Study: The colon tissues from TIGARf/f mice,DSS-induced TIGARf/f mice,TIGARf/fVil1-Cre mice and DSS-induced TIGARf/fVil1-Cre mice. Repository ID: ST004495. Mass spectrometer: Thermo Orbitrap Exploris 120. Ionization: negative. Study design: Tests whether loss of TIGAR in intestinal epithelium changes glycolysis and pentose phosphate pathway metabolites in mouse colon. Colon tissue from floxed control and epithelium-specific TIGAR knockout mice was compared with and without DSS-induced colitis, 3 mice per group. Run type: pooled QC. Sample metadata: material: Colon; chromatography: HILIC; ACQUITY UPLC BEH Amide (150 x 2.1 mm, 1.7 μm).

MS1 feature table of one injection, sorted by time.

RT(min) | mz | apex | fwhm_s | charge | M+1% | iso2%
2.68 | 748.5274 | 1.8e5 | 10 | 1 | 57 | -
2.68 | 264.7262 | 1.8e5 | 3 | - | - | -
2.68 | 304.6802 | 1.8e5 | 2 | - | - | -
2.68 | 814.5600 | 1.2e6 | 11 | 1 | 49 | -
2.68 | 241.8022 | 9.6e5 | 4 | - | - | -
2.68 | 262.7282 | 4.6e5 | 3 | - | - | -
2.68 | 238.9688 | 3.7e5 | 72 | - | - | -
2.68 | 222.7648 | 2.4e5 | 3 | - | - | -
2.68 | 746.5128 | 2.3e5 | 12 | - | - | -
2.68 | 260.8299 | 2.2e5 | 3 | - | - | -
2.68 | 224.7627 | 1.8e5 | 3 | - | - | -
2.68 | 136.0485 | 1.5e5 | 7 | - | - | -
2.68 | 190.0874 | 1.5e5 | 9 | - | - | -
2.69 | 178.8152 | 4.7e5 | 4 | - | - | -
2.69 | 179.9644 | 3.5e5 | 67 | - | - | -
2.69 | 266.7409 | 1.8e5 | 4 | - | - | -
2.69 | 163.8965 | 1.8e5 | 3 | - | - | -
2.69 | 268.7396 | 1.4e5 | 5 | - | - | -
2.69 | 819.5485 | 4.3e5 | 18 | 1 | 53 | -
2.69 | 115.0401 | 3.2e5 | 7 | - | - | -
2.69 | 799.5610 | 3.0e5 | 12 | - | - | -
2.69 | 398.9583 | 1.6e5 | 46 | - | - | -
2.70 | 72.9931 | 7.8e5 | 1 | - | - | -
2.70 | 817.5791 | 8.7e5 | 12 | - | - | -
2.70 | 263.0440 | 2.0e5 | 5 | - | - | -
2.70 | 896.5633 | 1.8e5 | 11 | - | - | -
2.70 | 293.0343 | 1.6e5 | 8 | - | - | -
2.70 | 172.0880 | 1.5e5 | 13 | - | - | -
2.71 | 85.0043 | 1.2e6 | 7 | - | - | -
2.71 | 174.9685 | 3.8e5 | 103 | - | - | -
2.71 | 217.0482 | 3.4e5 | 8 | - | - | -
2.71 | 797.5449 | 2.2e5 | 9 | 1 | 50 | -
2.71 | 181.9613 | 2.1e5 | 60 | - | - | -
2.72 | 184.0616 | 2.4e5 | 4 | - | - | -
2.72 | 228.1606 | 2.9e5 | 6 | - | - | -
2.73 | 818.5878 | 4.4e5 | 18 | 1 | 40 | -
2.74 | 791.5184 | 1.8e5 | 13 | - | - | -
2.75 | 89.0244 | 1.0e6 | 6 | - | - | -
2.75 | 141.0670 | 2.1e5 | 13 | - | - | -
2.75 | 802.5580 | 1.6e5 | 11 | - | - | -
2.75 | 113.0244 | 1.3e6 | 5 | - | - | -
2.75 | 85.0043 | 1.2e6 | 3 | - | - | -
2.75 | 898.5791 | 2.5e5 | 13 | 1 | 50 | -
2.76 | 238.9480 | 2.8e5 | 45 | - | - | -
2.76 | 722.5129 | 2.1e5 | 9 | - | - | -
2.76 | 445.1138 | 1.8e5 | 4 | - | - | -
2.77 | 790.5598 | 8.0e5 | 11 | - | - | -
2.77 | 788.5455 | 6.5e5 | 10 | 1 | 49 | -
2.77 | 793.5347 | 2.6e5 | 16 | - | - | -
2.77 | 792.5279 | 2.1e5 | 19 | - | - | -
2.77 | 393.9623 | 3.3e5 | 62 | - | - | -
2.78 | 244.0727 | 1.0e6 | 4 | 1 | 15 | -
2.78 | 791.5632 | 4.2e5 | 10 | 1 | 24 | -
2.78 | 202.0623 | 2.2e5 | 4 | - | - | -
2.79 | 112.9856 | 8.7e5 | 17 | - | - | -
2.79 | 122.9758 | 7.6e5 | 19 | - | - | -
2.79 | 243.8830 | 1.6e5 | 43 | - | - | -
2.79 | 227.9500 | 1.2e6 | 73 | - | - | -
2.79 | 208.9359 | 6.8e5 | 52 | 1 | 12 | -
2.79 | 268.9108 | 2.0e5 | 31 | - | - | -
2.79 | 164.9460 | 1.7e5 | 22 | - | - | -
2.79 | 184.9277 | 1.6e5 | 9 | - | - | -
2.80 | 206.9390 | 1.1e6 | 59 | - | - | -
2.80 | 177.0405 | 4.3e5 | 21 | - | - | -
2.80 | 162.9491 | 2.7e5 | 35 | - | - | -
2.80 | 773.5434 | 1.5e5 | 11 | - | - | -
2.82 | 71.0139 | 1.0e6 | 8 | - | - | -
2.82 | 237.9503 | 4.7e5 | 43 | - | - | -
2.82 | 205.0618 | 1.7e5 | 9 | - | - | -
2.83 | 239.9457 | 2.1e5 | 43 | - | - | -
2.84 | 85.0043 | 1.3e6 | 5 | - | - | -
2.84 | 215.0142 | 1.7e5 | 15 | - | - | -
2.85 | 762.5309 | 2.6e5 | 8 | 1 | 52 | -
2.85 | 112.9993 | 1.1e6 | 5 | - | - | -
2.85 | 149.0456 | 4.0e5 | 16 | - | - | -
2.86 | 213.0172 | 4.3e5 | 19 | - | - | -
2.86 | 98.0248 | 1.7e5 | 6 | - | - | -
2.87 | 170.0459 | 3.2e5 | 3 | - | - | -
2.87 | 483.0911 | 2.1e5 | 4 | - | - | -
2.87 | 409.2728 | 2.3e5 | 3 | - | - | -
2.88 | 175.9525 | 2.3e5 | 14 | - | - | -
2.88 | 131.0350 | 6.8e5 | 19 | - | - | -
2.88 | 203.0231 | 4.7e5 | 97 | - | - | -
2.89 | 71.0139 | 1.2e6 | 8 | - | - | -
2.89 | 101.0244 | 2.5e5 | 20 | - | - | -
2.89 | 156.9909 | 2.2e5 | 49 | - | - | -
2.89 | 451.3280 | 4.2e5 | 5 | - | - | -
2.89 | 194.8777 | 2.8e5 | 39 | - | - | -
2.89 | 219.0074 | 2.5e5 | 71 | - | - | -
2.89 | 514.2738 | 1.5e5 | 3 | - | - | -
2.90 | 174.9925 | 5.8e5 | 72 | - | - | -
2.91 | 237.9737 | 1.7e5 | 39 | - | - | -
2.92 | 85.0043 | 1.1e6 | 2 | - | - | -
2.92 | 202.9874 | 2.7e5 | 72 | - | - | -
2.92 | 117.0193 | 2.1e5 | 16 | - | - | -
2.93 | 374.9917 | 5.1e5 | 57 | - | - | -
2.94 | 392.2883 | 9.8e5 | 9 | - | - | -
2.94 | 569.3331 | 3.3e5 | 4 | 1 | 33 | -
2.94 | 890.5909 | 3.1e5 | 4 | 1 | 56 | -
2.94 | 213.9263 | 2.3e5 | 42 | - | - | -
